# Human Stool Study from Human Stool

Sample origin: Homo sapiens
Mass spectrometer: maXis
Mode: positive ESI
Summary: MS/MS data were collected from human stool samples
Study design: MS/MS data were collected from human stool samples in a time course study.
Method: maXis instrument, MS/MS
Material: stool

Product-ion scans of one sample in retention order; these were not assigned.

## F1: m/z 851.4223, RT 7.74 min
#m/z (Th)|Abund
437.2056|1.000
438.2059|0.377
457.3368|0.159
203.1039|0.078
459.3443|0.071
358.2903|0.069
273.9536|0.068
438.2990|0.065
308.1352|0.058
517.4328|0.058
284.1506|0.057
155.0738|0.054
303.1830|0.052
455.2147|0.051
166.0984|0.050
561.3269|0.050
262.1408|0.050
437.2986|0.050
525.1937|0.049
297.1307|0.048
635.3351|0.048
204.1517|0.047
823.7781|0.047
213.1585|0.046
229.1572|0.046
316.1254|0.046
364.2966|0.046
274.1912|0.045

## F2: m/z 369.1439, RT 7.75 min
#m/z (Th)|Abund
177.0596|1.000
145.0334|0.604
137.0639|0.319
253.0930|0.151
117.0378|0.150
161.0619|0.129
146.0355|0.126
178.0633|0.105
285.1165|0.102
149.0641|0.064
225.0957|0.062
151.0455|0.057
175.0798|0.053
259.1033|0.052
193.0715|0.050
145.0702|0.050
138.0634|0.045
133.0692|0.044
151.0823|0.043
122.0413|0.043
219.0695|0.043
147.0397|0.042

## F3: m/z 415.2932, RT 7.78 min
#m/z (Th)|Abund
119.0902|1.000
357.2908|0.482
415.2905|0.242
135.1208|0.219
109.1059|0.161
135.0853|0.158
133.1031|0.144
107.0887|0.132
159.1218|0.124
120.0928|0.122
161.1345|0.119
147.1220|0.112
413.2757|0.108
130.0675|0.108
201.1659|0.099
105.0721|0.092
149.1358|0.087
243.2128|0.082
413.3237|0.077
216.1814|0.076
247.1743|0.076
181.1243|0.075
167.1071|0.073
117.0736|0.071
185.1357|0.068
223.1752|0.068
358.2837|0.065
217.1988|0.063

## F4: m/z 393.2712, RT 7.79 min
#m/z (Th)|Abund
355.2711|1.000
309.2675|0.980
215.1851|0.957
145.1055|0.570
199.1531|0.542
201.1704|0.516
173.1355|0.473
133.1057|0.429
373.2763|0.382
309.3155|0.377
109.1070|0.354
185.1381|0.338
259.1683|0.330
171.1227|0.325
161.1345|0.323
327.2778|0.314
119.0904|0.308
149.1360|0.297
159.1208|0.271
205.1667|0.269
338.2659|0.267
125.0650|0.254
245.1618|0.250
374.2900|0.245
393.2675|0.236
187.1524|0.232
121.1038|0.230
356.2747|0.226

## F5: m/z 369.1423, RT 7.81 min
#m/z (Th)|Abund
177.0597|1.000
145.0325|0.881
137.0635|0.304
117.0361|0.209
285.1187|0.203
161.0632|0.156
253.0934|0.147
146.0374|0.125
149.0639|0.089
151.0792|0.084
308.1296|0.068
254.0995|0.067
225.0967|0.064
178.0612|0.063
159.0463|0.058
291.1083|0.053
135.1211|0.048
286.1225|0.046
210.0747|0.044

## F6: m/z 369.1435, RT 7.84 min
#m/z (Th)|Abund
177.0591|1.000
145.0320|0.621
178.0622|0.202
137.0642|0.174
285.1170|0.147
161.0636|0.131
117.0374|0.123
253.0921|0.094
146.0355|0.079
149.0623|0.078
175.0825|0.067
136.0562|0.065
151.0789|0.054
147.0446|0.042
219.0734|0.042
162.0388|0.041

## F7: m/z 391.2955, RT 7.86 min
#m/z (Th)|Abund
309.2658|1.000
145.1059|0.672
355.2728|0.602
199.1532|0.329
215.1846|0.260
149.1373|0.257
310.2687|0.256
337.2605|0.244
201.1689|0.225
213.1696|0.212
147.1207|0.203
159.1219|0.179
161.1366|0.154
227.1842|0.143
133.1056|0.126
319.2489|0.111
107.0893|0.110
119.0892|0.106
227.1479|0.105
157.1056|0.104
356.2746|0.103
245.1604|0.101
187.1535|0.098
185.1377|0.088
173.1369|0.088
146.1089|0.085
121.1052|0.084
109.1045|0.084

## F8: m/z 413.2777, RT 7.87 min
#m/z (Th)|Abund
413.2775|1.000
119.0893|0.129
355.2773|0.017
155.0191|0.017
322.3358|0.016
133.0679|0.016
299.0746|0.016
135.0848|0.016
357.2865|0.014
145.1091|0.013
392.7593|0.013
155.0464|0.013
121.1047|0.013
343.1867|0.013
394.2574|0.011
203.2275|0.011
233.1624|0.011
159.1196|0.010
214.1578|0.010
275.2050|0.010
158.1158|0.010
185.0707|0.010
356.2798|0.010
411.3917|0.010
153.1120|0.010
261.2113|0.010
392.2556|0.010
281.2494|0.010

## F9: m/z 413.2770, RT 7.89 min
#m/z (Th)|Abund
413.2755|1.000
119.0893|0.146
135.0854|0.068
155.0139|0.058
120.0924|0.041
107.0900|0.037
133.0693|0.029
105.0724|0.027
197.1375|0.026
121.1050|0.026
133.1037|0.025
235.1797|0.025
98.9874|0.024
147.1181|0.023
358.3022|0.021
137.0688|0.020
91.0556|0.020
175.1539|0.019
379.3162|0.019
149.1386|0.019
351.4323|0.018
125.0967|0.018
410.1826|0.018
255.2172|0.017
213.1653|0.017
159.1180|0.016
341.9612|0.016
111.1237|0.016

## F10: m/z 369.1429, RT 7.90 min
#m/z (Th)|Abund
177.0592|1.000
145.0327|0.688
161.0639|0.213
285.1204|0.176
253.0923|0.174
117.0374|0.140
137.0632|0.095
149.0638|0.094
225.0969|0.073
146.0386|0.070
136.0562|0.061
178.0619|0.060
151.0780|0.055
221.0651|0.045
219.0703|0.043

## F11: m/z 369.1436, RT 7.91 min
#m/z (Th)|Abund
177.0597|1.000
145.0332|0.623
161.0644|0.200
285.1193|0.187
253.0931|0.173
117.0373|0.119
178.0629|0.096
146.0380|0.088
136.0556|0.085
149.0640|0.083
151.0790|0.068
137.0639|0.062
225.0966|0.059
219.0709|0.049
254.0975|0.045
221.0661|0.044

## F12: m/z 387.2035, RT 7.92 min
#m/z (Th)|Abund
175.0210|1.000
331.1395|0.535
275.0752|0.185
231.0843|0.135
227.0513|0.127
176.0247|0.102
332.1446|0.097
145.1038|0.094
215.1818|0.093
309.2680|0.082
193.0307|0.077
201.1666|0.073
325.2532|0.062
159.1238|0.059
276.0833|0.053
181.0317|0.051
213.1739|0.046
147.1204|0.046
146.1103|0.045
355.2782|0.044
187.1545|0.043
109.1021|0.041

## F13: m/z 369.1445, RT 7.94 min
#m/z (Th)|Abund
177.0604|1.000
145.0332|0.700
161.0644|0.193
285.1203|0.165
253.0931|0.158
117.0378|0.153
178.0633|0.103
149.0644|0.088
146.0381|0.070
151.0799|0.070
225.0973|0.066
136.0565|0.064
137.0636|0.055

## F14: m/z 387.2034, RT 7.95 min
#m/z (Th)|Abund
175.0206|1.000
331.1372|0.376
309.2655|0.269
275.0815|0.254
355.2708|0.181
147.1203|0.181
325.2604|0.173
145.1053|0.155
227.0530|0.136
199.1539|0.132
353.2546|0.107
211.1564|0.106
307.2419|0.106
231.0843|0.096
159.1225|0.089
176.0191|0.086
107.0921|0.084
129.0721|0.083
243.1458|0.083
135.1191|0.082
213.1677|0.080
327.2729|0.079
173.1403|0.077
326.2609|0.077
371.2656|0.076
253.1706|0.075
157.1069|0.073
214.1659|0.071

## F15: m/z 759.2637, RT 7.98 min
#m/z (Th)|Abund
391.1257|1.000
392.1299|0.270
177.0593|0.241
369.1440|0.097
437.2060|0.094
285.1188|0.066
393.1337|0.061
425.1084|0.053
397.1229|0.049
388.1179|0.049
178.0600|0.048
370.1476|0.047
245.0889|0.046
409.1416|0.045
286.1230|0.045
398.1286|0.041
367.2545|0.040

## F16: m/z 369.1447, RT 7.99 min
#m/z (Th)|Abund
177.0603|1.000
145.0334|0.694
161.0647|0.172
253.0935|0.170
285.1199|0.157
117.0380|0.143
149.0644|0.096
178.0634|0.089
146.0377|0.087
225.0973|0.076
151.0798|0.071
136.0567|0.064
137.0634|0.054

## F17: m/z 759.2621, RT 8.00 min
#m/z (Th)|Abund
391.1255|1.000
392.1287|0.174
437.2067|0.169
177.0590|0.165
391.2570|0.143
369.1427|0.096
475.1836|0.067
285.1150|0.062
370.1493|0.056
145.0326|0.052
388.1045|0.050
397.1217|0.049
151.0424|0.049
178.0630|0.048
461.1192|0.048
393.1338|0.047
409.1390|0.045
438.2121|0.044
439.2142|0.044
443.1204|0.041
388.1854|0.041

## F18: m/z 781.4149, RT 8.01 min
#m/z (Th)|Abund
411.2614|1.000
391.1266|0.794
413.2770|0.785
369.1450|0.546
177.0593|0.371
437.2056|0.266
412.2654|0.258
285.1187|0.241
392.1264|0.226
391.2567|0.172
371.2661|0.142
414.2850|0.129
245.0851|0.125
309.2678|0.119
161.0617|0.101
286.0873|0.096
355.2734|0.088
374.2857|0.085
373.2841|0.082
177.0992|0.076
415.2874|0.071
353.1085|0.071
151.0804|0.069
344.1246|0.068
151.0462|0.067
411.1575|0.066
119.0900|0.065
392.2633|0.063

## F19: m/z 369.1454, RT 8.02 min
#m/z (Th)|Abund
177.0606|1.000
145.0338|0.669
161.0646|0.225
253.0936|0.171
285.1209|0.158
117.0383|0.135
178.0641|0.085
149.0651|0.083
146.0382|0.082
151.0807|0.075
225.0970|0.070
136.0564|0.057
219.0718|0.046
137.0638|0.041

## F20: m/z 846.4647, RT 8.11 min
#m/z (Th)|Abund
119.0901|1.000
437.2045|0.885
415.2225|0.688
135.0851|0.416
281.1458|0.284
433.2676|0.237
416.2234|0.196
435.2840|0.101
147.0684|0.098
434.2716|0.077
120.0914|0.064
129.0595|0.064
282.1516|0.064
438.2057|0.058
137.0900|0.054
136.0859|0.051
133.0662|0.051
432.2502|0.049
107.0877|0.044
417.2305|0.043
295.1266|0.042
127.0483|0.042

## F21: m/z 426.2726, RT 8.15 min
#m/z (Th)|Abund
285.2497|1.000
286.2516|0.212
155.0102|0.193
265.1618|0.189
211.2078|0.181
253.0960|0.173
254.2506|0.160
206.1103|0.154
183.0724|0.152
114.0981|0.150
256.0850|0.148
121.1052|0.146
175.1519|0.146
144.0846|0.142
135.0495|0.140
265.1892|0.140
328.2201|0.140
137.1342|0.138
161.1370|0.138
376.6656|0.138
117.0749|0.136
149.0684|0.136
341.2893|0.136
144.0033|0.134
409.6881|0.134
165.1348|0.132
215.1101|0.132
64.0721|0.128

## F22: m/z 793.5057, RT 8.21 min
#m/z (Th)|Abund
437.2039|1.000
438.2082|0.307
379.2900|0.202
439.2104|0.074
374.0316|0.042
380.3041|0.041

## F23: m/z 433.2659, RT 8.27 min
#m/z (Th)|Abund
119.0906|1.000
135.0855|0.543
433.2681|0.409
107.0895|0.347
177.0575|0.280
133.0699|0.255
177.0942|0.219
145.0332|0.179
175.1612|0.169
161.1389|0.154
120.0892|0.143
331.2418|0.141
91.0551|0.129
375.2668|0.118
225.1785|0.110
237.2281|0.108
404.9623|0.108
135.1281|0.105
189.1767|0.105
111.0507|0.104
170.0765|0.104
117.0836|0.103
100.1168|0.100
286.0872|0.100
315.1895|0.100
108.0931|0.098
137.1505|0.098
121.1015|0.097

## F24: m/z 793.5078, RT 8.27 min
#m/z (Th)|Abund
437.2060|1.000
438.2083|0.265
379.2893|0.170
439.2123|0.107
377.2779|0.074
177.0568|0.051
435.2837|0.044

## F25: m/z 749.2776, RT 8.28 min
#m/z (Th)|Abund
177.0592|1.000
145.0320|0.261
437.2045|0.243
231.0721|0.164
178.0635|0.162
257.0877|0.161
259.1054|0.109
369.1445|0.063
438.2088|0.058
381.1438|0.044
232.0735|0.041

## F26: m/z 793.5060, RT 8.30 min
#m/z (Th)|Abund
437.2039|1.000
438.2086|0.355
379.2879|0.200
439.2131|0.076
377.2719|0.060
378.2843|0.048
437.1084|0.048
380.2970|0.045
221.1426|0.043
177.0585|0.043

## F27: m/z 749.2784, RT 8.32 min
#m/z (Th)|Abund
177.0594|1.000
437.2030|0.336
145.0321|0.184
178.0618|0.150
231.0721|0.138
257.0877|0.116
438.2081|0.115
259.1036|0.090
381.1427|0.079
232.0765|0.077
363.1346|0.056
369.1454|0.055
285.1188|0.042

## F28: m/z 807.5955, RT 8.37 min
#m/z (Th)|Abund
415.2932|1.000
416.2958|0.294
433.3034|0.145
357.2888|0.074

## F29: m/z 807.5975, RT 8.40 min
#m/z (Th)|Abund
415.2936|1.000
416.2966|0.244
433.3044|0.112
357.2877|0.061
417.2997|0.044

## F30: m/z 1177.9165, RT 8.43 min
#m/z (Th)|Abund
357.2895|1.000
358.2929|0.277
375.2996|0.202
785.6126|0.095
376.3044|0.066
339.2780|0.058
785.5485|0.050
786.6211|0.049

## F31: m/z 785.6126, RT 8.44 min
#m/z (Th)|Abund
357.2889|1.000
358.2918|0.279
339.2783|0.134
355.2718|0.087
359.2966|0.053
373.2861|0.042

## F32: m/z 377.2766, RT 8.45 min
#m/z (Th)|Abund
357.2873|1.000
215.1846|0.417
149.1364|0.380
135.1209|0.346
161.1361|0.345
175.1538|0.338
201.1690|0.337
147.1201|0.336
119.0890|0.318
133.1050|0.291
107.0897|0.288
159.1208|0.279
358.2909|0.257
377.2752|0.247
121.1038|0.228
109.1049|0.204
247.1769|0.202
261.1922|0.199
195.1431|0.192
105.0739|0.186
163.1533|0.179
275.2087|0.179
339.2735|0.165
187.1534|0.164
221.1637|0.161
243.2161|0.149
189.1705|0.148
249.1897|0.130

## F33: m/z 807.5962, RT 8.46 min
#m/z (Th)|Abund
415.2923|1.000
413.2775|0.947
416.2953|0.267
414.2805|0.253
437.2051|0.167
433.3017|0.109
438.2128|0.059
417.2964|0.057
357.2908|0.050

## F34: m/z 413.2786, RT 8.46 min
#m/z (Th)|Abund
119.0896|1.000
413.2778|0.170
135.0843|0.114
107.0887|0.079
120.0927|0.079
133.0690|0.055
358.2918|0.042

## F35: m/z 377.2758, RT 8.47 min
#m/z (Th)|Abund
357.2865|1.000
135.1207|0.490
215.1850|0.478
107.0879|0.433
175.1541|0.406
161.1363|0.403
149.1359|0.389
121.1047|0.377
147.1219|0.373
133.1051|0.352
377.2733|0.320
119.0889|0.307
195.1442|0.280
105.0729|0.275
159.1208|0.264
261.1889|0.261
189.1672|0.249
275.2088|0.249
177.1309|0.246
109.1040|0.212
181.1271|0.202
229.2013|0.198
243.2176|0.198
201.1696|0.182
247.1761|0.181
145.1067|0.176
358.2917|0.175
202.1723|0.172

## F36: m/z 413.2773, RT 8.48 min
#m/z (Th)|Abund
119.0895|1.000
413.2774|0.143
135.0850|0.140
107.0888|0.099
120.0958|0.070
91.0576|0.044
133.0683|0.043
105.0732|0.042

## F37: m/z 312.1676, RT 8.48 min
#m/z (Th)|Abund
169.0694|1.000
141.0735|0.658
227.0751|0.509
199.0803|0.293
197.0650|0.271
131.0527|0.170
170.0732|0.137
142.0767|0.116
161.0641|0.102
228.0775|0.093
103.0592|0.079
200.0826|0.059
138.0942|0.047
198.0700|0.046
149.0309|0.044
187.0805|0.042
115.0583|0.041

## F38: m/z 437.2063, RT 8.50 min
#m/z (Th)|Abund
437.2059|1.000
435.2848|0.372
299.2665|0.228
295.1603|0.105
303.1300|0.099
375.2621|0.093
109.1056|0.056
161.1330|0.051
333.2487|0.049
283.2480|0.047
147.0496|0.046
268.2623|0.044
273.2243|0.044
107.0893|0.041
128.1096|0.041
201.1302|0.041
210.1883|0.041
351.1944|0.041
145.0382|0.040
102.0172|0.040
300.2670|0.040
190.9881|0.039
144.0512|0.038
166.0923|0.038
197.1408|0.038
149.1461|0.038
184.0554|0.038
229.1990|0.037

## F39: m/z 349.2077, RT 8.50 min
#m/z (Th)|Abund
349.2083|1.000
201.8745|0.151
174.0370|0.150
191.7993|0.141
347.3087|0.135
234.1337|0.126
271.1739|0.124
123.0466|0.122
141.0208|0.119
235.0684|0.119
197.0934|0.115
202.1344|0.115
283.0324|0.115
237.0872|0.113
317.7592|0.111
324.2123|0.111
285.1263|0.108
107.0508|0.106
131.0578|0.106
173.0471|0.106
281.2094|0.106
124.0497|0.104
158.0408|0.104
255.1748|0.104
201.1014|0.100
333.2256|0.100
260.2485|0.099
161.1358|0.097

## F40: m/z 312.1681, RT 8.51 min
#m/z (Th)|Abund
141.0743|1.000
169.0697|0.870
227.0763|0.437
197.0650|0.370
199.0807|0.253
170.0738|0.186
131.0528|0.185
142.0787|0.177
228.0807|0.130
164.1102|0.098
138.0968|0.096
161.0640|0.093
103.0579|0.066
185.0669|0.062
159.0494|0.061
198.0687|0.056
209.0644|0.056
135.0490|0.054
105.0401|0.050
149.0623|0.045
115.0589|0.043
200.0849|0.042
141.1294|0.041

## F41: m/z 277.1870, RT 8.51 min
#m/z (Th)|Abund
137.0636|1.000
170.0782|0.233
225.1410|0.227
119.0882|0.198
109.0706|0.195
125.0603|0.180
207.0322|0.177
225.0293|0.177
175.1142|0.168
105.0734|0.153
111.0752|0.148
151.1287|0.140
144.0656|0.130
196.0984|0.128
143.0579|0.125
150.0676|0.125
178.0563|0.125
110.0746|0.123
168.0851|0.122
186.1050|0.118
195.0948|0.118
234.1459|0.118
165.1356|0.117
189.0126|0.117
136.0516|0.115
149.0612|0.115
155.0787|0.115
248.1340|0.115

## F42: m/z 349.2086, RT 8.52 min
#m/z (Th)|Abund
349.2061|1.000
131.0738|0.082
147.1236|0.082
137.9058|0.077
117.0750|0.074
179.1535|0.074
193.1314|0.074
196.0679|0.073
317.1885|0.073
247.1702|0.068
269.1483|0.068
155.0267|0.067
240.1363|0.066
119.0859|0.065
201.0986|0.065
123.0470|0.064
268.1806|0.064
314.2400|0.064
255.0923|0.063
288.1350|0.063
306.1703|0.063
135.0842|0.061
234.1703|0.061
136.9737|0.060
175.1586|0.060
131.0488|0.059
145.1101|0.059
149.0662|0.059

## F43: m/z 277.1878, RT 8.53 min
#m/z (Th)|Abund
137.0649|1.000
109.0682|0.227
225.1366|0.170
181.0892|0.161
215.1365|0.161
197.1089|0.140
107.0920|0.137
119.0892|0.137
157.1058|0.137
149.0279|0.119
145.1005|0.116
225.0264|0.115
249.1221|0.115
271.1248|0.115
133.1039|0.111
109.1236|0.107
123.0417|0.103
93.0733|0.102
175.1129|0.102
105.0742|0.098
91.0586|0.096
237.1577|0.096
122.0433|0.095
160.1253|0.094
151.0795|0.092
217.0621|0.092
163.1087|0.091
185.1682|0.091

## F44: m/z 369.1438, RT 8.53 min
#m/z (Th)|Abund
177.0597|1.000
145.0330|0.658
161.0643|0.271
285.1169|0.205
253.0931|0.173
117.0389|0.156
151.0795|0.143
178.0635|0.134
136.0542|0.121
149.0636|0.091
219.0704|0.087
137.0629|0.083
146.0390|0.061
286.1172|0.060
221.0637|0.058
175.0806|0.056
270.0899|0.051
151.0438|0.050
286.1217|0.047
245.0863|0.041

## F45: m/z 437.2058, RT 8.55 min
#m/z (Th)|Abund
437.2052|1.000
435.2837|0.453
299.2656|0.399
303.1281|0.126
375.2577|0.111
268.2624|0.085
335.1874|0.081
304.1305|0.074
201.1689|0.070
358.2566|0.064
401.3553|0.060
309.1774|0.057
435.3567|0.057
155.0142|0.054
143.0865|0.053
339.2260|0.051
333.2498|0.049
159.1221|0.047
335.2638|0.045
357.2870|0.045
284.1401|0.045
338.6501|0.045
191.1138|0.043
296.1288|0.043
377.2804|0.042
296.1527|0.041
161.1040|0.041
321.1693|0.039

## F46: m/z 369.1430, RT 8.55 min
#m/z (Th)|Abund
177.0592|1.000
145.0325|0.733
285.1184|0.237
161.0643|0.215
178.0621|0.165
117.0377|0.163
253.0954|0.156
149.0643|0.149
151.0805|0.106
225.0963|0.104
146.0374|0.103
136.0583|0.079
137.0652|0.069
221.0670|0.069
134.0407|0.064
175.0809|0.054
286.1243|0.053
219.0717|0.053
162.0706|0.047
213.0630|0.045
182.0892|0.044
270.0957|0.041

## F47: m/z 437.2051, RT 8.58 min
#m/z (Th)|Abund
437.2044|1.000
435.2824|0.831
299.2654|0.293
357.2551|0.122
303.1273|0.112
375.2629|0.108
307.1719|0.086
238.0825|0.076
376.2726|0.075
377.2668|0.073
191.1800|0.072
435.3484|0.065
268.2732|0.064
265.1288|0.062
155.0130|0.060
304.1343|0.057
357.2865|0.054
149.1337|0.053
214.1836|0.052
185.1218|0.051
183.1151|0.051
201.2109|0.050
107.0840|0.049
434.4940|0.049
189.1805|0.049
136.9346|0.047
155.0932|0.047
378.2249|0.047

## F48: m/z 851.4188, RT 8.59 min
#m/z (Th)|Abund
437.2047|1.000
438.2082|0.289
435.2811|0.138
439.2108|0.074
436.2841|0.041

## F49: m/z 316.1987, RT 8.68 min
#m/z (Th)|Abund
135.0483|1.000
316.1967|0.338
136.0522|0.320
112.0806|0.272
149.0631|0.215
145.0680|0.172
95.0877|0.170
194.1557|0.170
296.2918|0.170
132.0582|0.164
183.0885|0.158
188.0839|0.158
129.0750|0.153
213.0935|0.127
86.0189|0.124
131.0510|0.119
241.1067|0.119
197.1062|0.117
168.1388|0.114
135.0884|0.111
152.1513|0.111
210.0694|0.111
124.1179|0.110
137.0546|0.108
161.0710|0.107
203.1335|0.107
155.0924|0.105
160.0181|0.105

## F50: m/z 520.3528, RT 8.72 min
#m/z (Th)|Abund
184.0778|1.000
359.2597|0.141
139.0527|0.101
175.1488|0.089
161.1301|0.071
503.2599|0.069
232.0117|0.066
467.2797|0.066
517.3581|0.065
374.1801|0.064
518.3538|0.064
520.3569|0.063
141.0730|0.062
517.3387|0.062
243.2347|0.061
431.7796|0.061
432.2630|0.061
166.0948|0.059
215.0395|0.059
487.4038|0.059
194.0187|0.058
247.1224|0.058
123.1168|0.057
125.0040|0.057
278.2596|0.057
431.2510|0.057
159.1192|0.056
132.1039|0.055

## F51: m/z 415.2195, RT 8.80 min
#m/z (Th)|Abund
119.0887|1.000
135.0856|0.232
133.0692|0.189
107.0894|0.159
120.0907|0.112
255.2157|0.081
413.2789|0.078
117.0696|0.063
237.2217|0.061
413.3282|0.058
161.0455|0.057
159.1140|0.056
385.0703|0.054
358.2573|0.051
105.0726|0.049
115.0593|0.049
413.3556|0.049
175.1535|0.047
106.0532|0.044
197.1408|0.043
319.0916|0.043
50.9717|0.042
375.2495|0.042
108.0926|0.041
297.1377|0.041
